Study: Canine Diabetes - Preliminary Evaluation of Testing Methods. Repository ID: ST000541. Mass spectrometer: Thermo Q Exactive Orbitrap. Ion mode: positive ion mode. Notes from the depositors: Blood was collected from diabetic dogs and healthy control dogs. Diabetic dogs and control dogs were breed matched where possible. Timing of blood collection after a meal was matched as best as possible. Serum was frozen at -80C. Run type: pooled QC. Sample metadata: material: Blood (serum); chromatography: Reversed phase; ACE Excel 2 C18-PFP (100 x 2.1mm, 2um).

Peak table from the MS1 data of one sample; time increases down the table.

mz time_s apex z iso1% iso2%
169.086 490 1.4e5 - - -
83.517 491 2.1e5 - - -
186.018 491 1.7e5 - - -
73.532 491 1.3e5 - - -
82.022 492 5.9e5 - - -
79.018 492 3.8e5 - - -
564.358 492 1.1e5 1 34 -
79.018 493 3.3e5 - - -
83.517 493 2.2e5 - - -
82.022 493 5.8e5 - - -
88.076 493 2.2e5 - - -
79.018 494 3.7e5 - - -
133.031 494 1.5e5 - - -
82.022 494 5.8e5 - - -
83.517 494 2.4e5 - - -
342.084 494 1.4e5 1 18 -
105.037 494 5.4e5 - - -
188.127 494 9.6e4 - - -
249.242 495 9.8e4 - - -
233.125 495 9.8e4 - - -
77.999 495 1.5e5 - - -
270.115 495 1.2e5 1 22 -
120.055 495 1.1e5 - - -
90.507 495 1.8e5 - - -
292.097 495 1.1e5 - - -
73.532 496 1.3e5 - - -
95.044 497 2.2e5 - - -
202.144 497 2.1e5 - - -
77.998 497 1.6e5 - - -
103.532 497 1.1e5 - - -
83.517 497 2.5e5 - - -
82.022 498 6.1e5 - - -
83.517 498 2.3e5 - - -
95.044 498 2.1e5 - - -
73.532 498 1.2e5 - - -
90.507 499 1.9e5 - - -
83.517 501 2.2e5 - - -
137.132 501 2.0e5 1 11 -
90.506 501 1.7e5 - - -
83.517 502 2.1e5 - - -
234.131 502 7.5e5 1 17 -
88.076 502 2.3e5 - - -
79.018 502 3.6e5 - - -
231.112 502 2.5e5 1 21 -
73.532 502 1.2e5 - - -
83.517 503 2.3e5 - - -
82.022 503 5.9e5 - - -
209.114 503 4.2e5 - - -
79.018 503 3.7e5 - - -
169.122 503 1.8e5 - - -
235.093 503 1.3e5 - - -
151.111 503 1.2e5 - - -
194.115 503 4.7e5 1 10 -
168.109 503 1.6e5 2 22 -
150.128 503 1.3e5 - - -
251.185 505 2.5e5 1 13 -
289.118 505 1.4e5 1 18 -
273.166 505 3.6e5 1 13 -
102.006 505 3.0e5 - - -
83.517 505 2.8e5 - - -
202.519 505 2.1e5 2 26 -
73.532 505 1.4e5 - - -
88.509 505 1.2e5 - - -
82.022 505 6.9e5 - - -
133.032 505 1.6e5 - - -
82.019 506 1.3e5 - - -
342.085 506 1.9e5 - - -
172.133 506 2.3e5 - - -
79.018 506 3.3e5 - - -
145.122 507 4.1e5 1 11 -
79.018 507 3.3e5 - - -
133.065 507 2.2e5 - - -
95.044 507 2.1e5 - - -
153.578 507 1.5e5 2 27 -
83.517 507 2.1e5 - - -
90.507 508 1.9e5 - - -
88.509 508 1.1e5 - - -
82.022 508 6.1e5 - - -
83.517 508 2.4e5 - - -
77.999 508 1.6e5 - - -
73.532 509 1.3e5 - - -
207.159 509 2.8e5 1 17 -
91.504 509 9.5e4 - - -
79.018 510 3.2e5 - - -
229.141 510 2.5e5 1 15 -
459.256 510 3.7e5 1 26 -
105.037 511 4.3e5 - - -
77.999 511 1.1e5 - - -
140.010 511 1.1e5 - - -
138.515 511 2.1e5 - - -
221.998 511 1.7e5 - - -
200.016 511 1.1e5 - - -
313.070 511 4.9e5 1 12 -
505.133 511 4.1e5 1 26 -
74.024 511 4.0e5 - - -
228.990 511 3.7e5 - - -
175.013 511 3.6e5 2 14 -
257.007 511 3.5e5 - - -
141.532 511 3.5e5 - - -
158.526 511 3.4e5 - - -
305.029 511 3.1e5 - - -
405.081 511 2.8e5 1 17 -
354.096 511 1.7e5 1 19 -
298.034 511 1.7e5 - - -
738.224 511 1.5e5 1 40 -
359.075 511 1.4e5 - - -
147.018 511 1.4e5 - - -
136.531 511 1.4e5 - - -
225.039 511 1.4e5 - - -
130.024 511 1.2e5 - - -
153.018 511 1.2e5 - - -
121.019 511 9.5e4 - - -
213.018 511 6.1e5 1 8 -
318.049 511 3.1e5 1 12 -
329.042 511 2.8e5 1 19 15
254.044 511 2.8e5 1 13 -
285.521 511 2.6e5 - - -
135.042 511 1.5e5 - - -
201.050 511 1.4e5 - - -
129.509 511 1.4e5 - - -
278.060 511 1.4e5 - - -
157.061 511 1.0e5 - - -
128.028 511 9.8e4 - - -
385.219 512 3.9e5 1 20 -
148.039 512 1.7e5 - - -
73.532 512 1.1e5 - - -
83.517 512 1.9e5 - - -
79.018 512 3.5e5 - - -
363.237 512 2.0e5 1 16 -
102.007 512 2.8e5 - - -
82.022 513 6.9e5 - - -
83.517 513 2.4e5 - - -
91.524 513 1.6e5 - - -
82.019 513 1.1e5 - - -
73.532 513 1.3e5 - - -
79.018 514 3.0e5 - - -
157.086 514 2.4e5 1 10 -
73.532 514 1.3e5 - - -
175.096 514 1.0e5 - - -
168.565 514 1.0e5 - - -
148.052 515 5.3e5 - - -
90.507 515 2.0e5 - - -
83.517 515 2.2e5 - - -
95.044 515 2.1e5 - - -
82.022 516 7.0e5 - - -
77.999 516 1.6e5 - - -
90.507 516 1.8e5 - - -
101.925 516 1.1e5 - - -
83.517 516 2.5e5 - - -
73.532 516 1.6e5 - - -
102.141 516 1.3e5 - - -
255.943 516 1.1e5 - - -
82.019 517 1.4e5 - - -
79.018 517 3.3e5 - - -
102.061 518 3.0e5 - - -
267.156 518 9.6e4 1 11 -
90.507 518 2.1e5 - - -
79.018 518 3.2e5 - - -
88.509 518 1.1e5 - - -
363.237 518 2.7e5 1 24 -
221.609 518 1.8e5 2 26 -
73.532 519 1.3e5 - - -
90.506 519 2.2e5 - - -
88.076 520 2.4e5 - - -
88.509 520 1.0e5 - - -
77.999 520 1.6e5 - - -
82.022 520 6.5e5 - - -
83.517 520 2.6e5 - - -
171.005 520 1.5e5 - - -
190.070 520 1.0e5 - - -
212.118 521 2.8e5 1 15 -
90.507 521 2.0e5 - - -
164.558 521 2.0e5 - - -
139.052 521 5.6e5 - - -
212.140 521 2.3e5 - - -
88.023 521 1.0e5 - - -
77.999 521 1.5e5 - - -
73.532 521 1.4e5 - - -
82.022 522 6.3e5 - - -
95.044 522 2.8e5 - - -
83.517 522 2.3e5 - - -
90.507 522 2.0e5 - - -
82.019 522 1.4e5 - - -
88.509 522 1.1e5 - - -
102.006 522 3.2e5 - - -
363.237 523 6.5e5 1 22 3
221.609 523 4.2e5 2 23 -
99.014 523 3.0e5 - - -
201.096 523 1.5e5 2 23 -
385.219 523 1.1e5 - - -
90.548 524 1.0e5 - - -
90.507 524 2.0e5 - - -
79.018 525 3.5e5 - - -
82.537 525 4.2e5 - - -
89.060 525 2.5e5 - - -
140.054 525 1.5e5 - - -
91.504 525 9.9e4 - - -
238.114 525 9.7e4 2 35 -
83.517 525 2.4e5 - - -
77.999 525 1.6e5 - - -
